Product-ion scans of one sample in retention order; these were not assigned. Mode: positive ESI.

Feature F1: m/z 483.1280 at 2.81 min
peak_list = [(110.032, 0.078), (137.058, 0.082), (140.045, 0.148), (151.036, 0.073), (153.049, 0.122), (181.047, 1.000), (182.052, 0.246), (199.056, 0.107), (231.064, 0.060), (232.071, 0.064), (313.091, 0.082), (325.090, 0.121), (326.095, 0.063), (343.102, 0.124)]

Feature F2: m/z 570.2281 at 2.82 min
peak_list = [(163.077, 0.100), (181.047, 0.149), (200.080, 0.119), (249.110, 1.000), (250.109, 0.097), (251.125, 0.372), (266.121, 0.108), (267.123, 0.271), (343.104, 0.108), (361.161, 0.108), (418.103, 0.097), (503.915, 0.112), (538.178, 0.115), (568.044, 0.123)]

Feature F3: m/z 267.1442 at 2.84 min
peak_list = [(115.052, 0.186), (116.061, 0.344), (128.062, 0.144), (131.945, 0.130), (171.040, 0.130), (171.081, 0.214), (181.084, 0.121), (194.057, 0.130), (201.099, 0.139), (228.072, 0.144), (247.089, 0.219), (249.111, 1.000), (250.112, 0.214), (265.143, 0.228)]

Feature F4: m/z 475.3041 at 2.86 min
peak_list = [(105.035, 0.778), (117.068, 0.463), (157.058, 0.463), (163.133, 0.759), (177.112, 0.463), (238.097, 0.463), (261.111, 0.482), (267.149, 0.611), (297.094, 0.500), (297.141, 1.000), (331.073, 0.482), (334.107, 0.463), (358.124, 0.463), (457.314, 0.463)]

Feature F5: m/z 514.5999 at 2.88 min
peak_list = [(129.101, 0.718), (132.101, 0.276), (171.114, 0.423), (181.047, 0.546), (182.051, 0.239), (186.122, 0.387), (247.128, 0.258), (267.155, 1.000), (268.158, 0.534), (299.207, 0.288), (343.103, 0.368), (344.102, 0.325), (413.247, 0.295), (471.251, 0.295)]

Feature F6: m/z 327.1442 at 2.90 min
peak_list = [(107.069, 0.371), (137.057, 0.246), (138.061, 0.112), (151.073, 0.185), (163.074, 0.396), (163.132, 1.000), (185.113, 0.109), (188.080, 0.134), (263.105, 0.115), (265.253, 0.121), (285.279, 0.281), (293.217, 0.115), (295.130, 0.243), (296.130, 0.150)]

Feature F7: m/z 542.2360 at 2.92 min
peak_list = [(122.035, 0.083), (135.080, 0.079), (137.058, 0.678), (163.071, 0.147), (181.047, 0.117), (295.131, 0.145), (296.136, 0.073), (327.158, 1.000), (328.161, 0.205), (345.170, 0.403), (346.173, 0.092), (363.181, 0.070), (507.490, 0.117), (539.044, 0.102)]

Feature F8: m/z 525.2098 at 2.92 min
peak_list = [(133.063, 0.192), (137.059, 1.000), (138.061, 0.160), (163.074, 0.219), (181.049, 0.112), (204.105, 0.123), (267.157, 0.199), (295.133, 0.525), (296.138, 0.180), (327.157, 0.986), (328.161, 0.397), (345.165, 0.244), (365.135, 0.689), (366.135, 0.189)]

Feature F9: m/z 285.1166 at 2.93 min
peak_list = [(96.086, 0.294), (99.079, 0.283), (117.096, 0.272), (121.101, 0.380), (131.078, 0.294), (140.068, 0.315), (209.120, 0.315), (243.231, 0.446), (247.167, 0.315), (249.140, 0.272), (251.124, 0.283), (265.904, 0.315), (283.114, 1.000), (283.152, 0.391)]

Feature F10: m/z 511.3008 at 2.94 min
peak_list = [(105.066, 0.059), (136.050, 0.059), (137.059, 0.059), (181.046, 0.078), (185.077, 0.151), (219.100, 0.104), (267.156, 1.000), (267.281, 0.064), (268.155, 0.369), (314.089, 0.059), (319.079, 0.059), (381.667, 0.061), (405.092, 0.064), (431.077, 0.059)]

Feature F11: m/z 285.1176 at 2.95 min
peak_list = [(89.065, 0.698), (95.048, 0.651), (97.097, 1.000), (111.043, 0.628), (147.081, 0.535), (151.145, 0.535), (160.145, 0.581), (201.116, 0.884), (209.112, 0.814), (221.118, 0.721), (251.120, 0.767), (253.097, 0.581), (269.149, 0.581), (283.113, 0.651)]

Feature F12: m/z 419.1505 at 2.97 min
peak_list = [(145.062, 0.289), (156.056, 0.216), (167.069, 0.370), (173.060, 0.222), (203.066, 0.218), (205.085, 1.000), (217.085, 0.562), (235.094, 0.638), (247.095, 0.209), (265.104, 0.216), (330.106, 0.199), (351.121, 0.222), (383.146, 0.354), (401.158, 0.375)]

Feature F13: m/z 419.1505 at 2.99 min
peak_list = [(117.067, 0.157), (145.063, 0.195), (167.069, 0.243), (173.058, 0.250), (205.085, 1.000), (206.088, 0.220), (217.083, 0.428), (235.093, 0.383), (247.099, 0.163), (265.104, 0.347), (330.105, 0.300), (331.115, 0.153), (383.144, 0.223), (401.157, 0.302)]

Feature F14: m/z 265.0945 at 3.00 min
peak_list = [(115.053, 0.277), (145.066, 0.138), (147.041, 0.158), (173.058, 1.000), (174.062, 0.094), (190.060, 0.430), (203.072, 0.106), (205.083, 0.760), (206.089, 0.178), (209.115, 0.126), (217.084, 0.528), (218.089, 0.143), (223.089, 0.170), (235.096, 0.109)]

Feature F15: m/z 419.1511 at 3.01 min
peak_list = [(115.053, 0.194), (145.063, 0.334), (155.058, 0.171), (167.069, 0.508), (173.059, 0.272), (190.061, 0.342), (205.085, 1.000), (217.084, 0.540), (235.095, 0.399), (247.094, 0.156), (265.104, 0.363), (330.108, 0.349), (383.149, 0.260), (401.157, 0.196)]

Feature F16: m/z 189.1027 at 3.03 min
peak_list = [(91.056, 0.070), (97.100, 0.155), (107.084, 0.196), (109.102, 0.101), (125.095, 1.000), (126.099, 0.111), (127.100, 0.070), (128.059, 0.072), (129.035, 0.067), (143.106, 0.245), (149.137, 0.067), (153.091, 0.101), (163.072, 0.080), (171.101, 0.502)]

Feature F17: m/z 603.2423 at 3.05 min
peak_list = [(191.037, 0.077), (209.045, 0.268), (211.094, 0.063), (227.058, 0.484), (228.061, 0.073), (245.068, 0.423), (261.105, 0.063), (263.077, 0.223), (264.080, 0.061), (365.132, 0.135), (415.163, 1.000), (416.168, 0.160), (417.157, 0.068), (433.173, 0.094)]

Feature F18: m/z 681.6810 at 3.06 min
peak_list = [(129.100, 0.049), (143.116, 0.060), (171.107, 0.068), (185.128, 0.060), (186.123, 0.057), (204.136, 0.064), (214.115, 0.069), (299.204, 0.051), (307.151, 0.106), (337.103, 0.480), (338.104, 0.152), (365.134, 1.000), (366.137, 0.245), (613.041, 0.047)]

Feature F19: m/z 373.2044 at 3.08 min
peak_list = [(95.083, 0.072), (109.100, 0.137), (119.085, 0.125), (135.114, 0.108), (149.058, 0.176), (151.145, 0.059), (175.146, 0.140), (179.070, 0.100), (193.156, 0.273), (194.158, 0.058), (211.167, 1.000), (212.169, 0.147), (295.193, 0.076), (373.201, 0.066)]

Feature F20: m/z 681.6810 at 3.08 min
peak_list = [(204.131, 0.048), (337.104, 0.408), (338.106, 0.161), (365.134, 1.000), (366.138, 0.250), (498.200, 0.045)]

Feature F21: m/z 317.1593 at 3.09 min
peak_list = [(105.033, 0.345), (107.047, 0.354), (108.049, 0.078), (117.061, 0.090), (133.064, 0.205), (148.992, 0.078), (149.058, 1.000), (150.060, 0.199), (174.106, 0.084), (177.091, 0.289), (205.128, 0.081), (220.104, 0.102), (255.068, 0.078), (265.071, 0.084)]

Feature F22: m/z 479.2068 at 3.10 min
peak_list = [(107.047, 1.000), (108.048, 0.109), (111.055, 0.081), (133.062, 0.184), (137.056, 0.109), (151.071, 0.145), (161.092, 0.103), (187.107, 0.159), (210.026, 0.081), (281.152, 0.413), (299.168, 0.296), (300.163, 0.137), (317.169, 0.120), (331.149, 0.129)]

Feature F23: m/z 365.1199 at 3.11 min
peak_list = [(95.083, 0.535), (109.063, 0.512), (153.055, 0.651), (162.141, 0.535), (173.003, 0.512), (204.102, 0.605), (210.234, 0.488), (229.055, 0.651), (243.101, 0.837), (261.179, 0.582), (300.152, 0.675), (345.719, 0.512), (346.185, 0.512), (363.177, 1.000)]

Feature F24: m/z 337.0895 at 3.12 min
peak_list = [(95.081, 0.143), (120.077, 0.161), (143.091, 0.155), (153.006, 0.143), (205.063, 0.143), (215.163, 0.143), (247.052, 0.180), (255.059, 0.168), (265.146, 0.161), (265.975, 0.168), (299.095, 0.143), (316.039, 0.161), (335.157, 0.174), (335.180, 1.000)]

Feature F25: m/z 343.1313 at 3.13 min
peak_list = [(93.070, 0.058), (105.031, 0.461), (106.037, 0.061), (131.083, 0.063), (135.115, 0.070), (163.074, 1.000), (164.078, 0.117), (199.069, 0.090), (281.190, 0.061), (287.158, 0.063), (297.211, 0.063), (309.164, 0.061), (311.209, 0.063), (325.174, 0.085)]

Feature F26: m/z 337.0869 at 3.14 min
peak_list = [(120.084, 0.481), (134.091, 0.299), (160.110, 0.377), (177.038, 0.312), (179.073, 0.312), (188.083, 0.338), (191.075, 0.299), (241.054, 0.325), (284.155, 0.299), (294.967, 0.325), (321.210, 0.312), (328.171, 0.338), (335.140, 0.468), (335.179, 1.000)]

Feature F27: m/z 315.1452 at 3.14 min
peak_list = [(105.033, 0.291), (105.070, 0.110), (107.048, 1.000), (108.051, 0.087), (111.074, 0.071), (133.061, 0.816), (147.081, 0.068), (149.058, 0.905), (150.063, 0.129), (177.090, 0.360), (178.091, 0.094), (191.106, 0.218), (269.065, 0.081), (279.158, 0.092)]

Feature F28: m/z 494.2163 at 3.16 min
peak_list = [(105.069, 0.104), (107.048, 0.958), (133.063, 0.443), (149.058, 0.435), (151.039, 0.104), (165.090, 0.161), (177.091, 0.114), (191.106, 0.130), (279.135, 0.166), (297.146, 1.000), (298.156, 0.158), (299.160, 0.106), (315.157, 0.495), (316.160, 0.272)]

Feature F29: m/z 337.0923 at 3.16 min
peak_list = [(111.080, 0.281), (120.075, 0.303), (123.007, 0.247), (133.025, 0.281), (200.010, 0.292), (209.151, 0.359), (239.169, 0.258), (240.160, 0.292), (257.082, 0.258), (257.242, 0.258), (267.128, 0.247), (299.295, 0.303), (303.108, 0.281), (335.180, 1.000)]

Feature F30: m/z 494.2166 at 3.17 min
peak_list = [(107.048, 0.634), (108.052, 0.121), (133.063, 0.423), (149.059, 0.293), (165.089, 0.163), (177.087, 0.093), (191.107, 0.077), (211.071, 0.077), (279.136, 0.075), (283.140, 0.073), (297.146, 1.000), (298.151, 0.322), (315.157, 0.793), (316.164, 0.194)]

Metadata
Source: Homo sapiens
Mass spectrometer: maXis
Study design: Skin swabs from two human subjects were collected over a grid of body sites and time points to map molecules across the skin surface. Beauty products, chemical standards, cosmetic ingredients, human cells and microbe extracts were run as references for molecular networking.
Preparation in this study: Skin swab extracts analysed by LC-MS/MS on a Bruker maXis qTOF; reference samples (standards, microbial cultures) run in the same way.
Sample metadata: material: skin swab
Study: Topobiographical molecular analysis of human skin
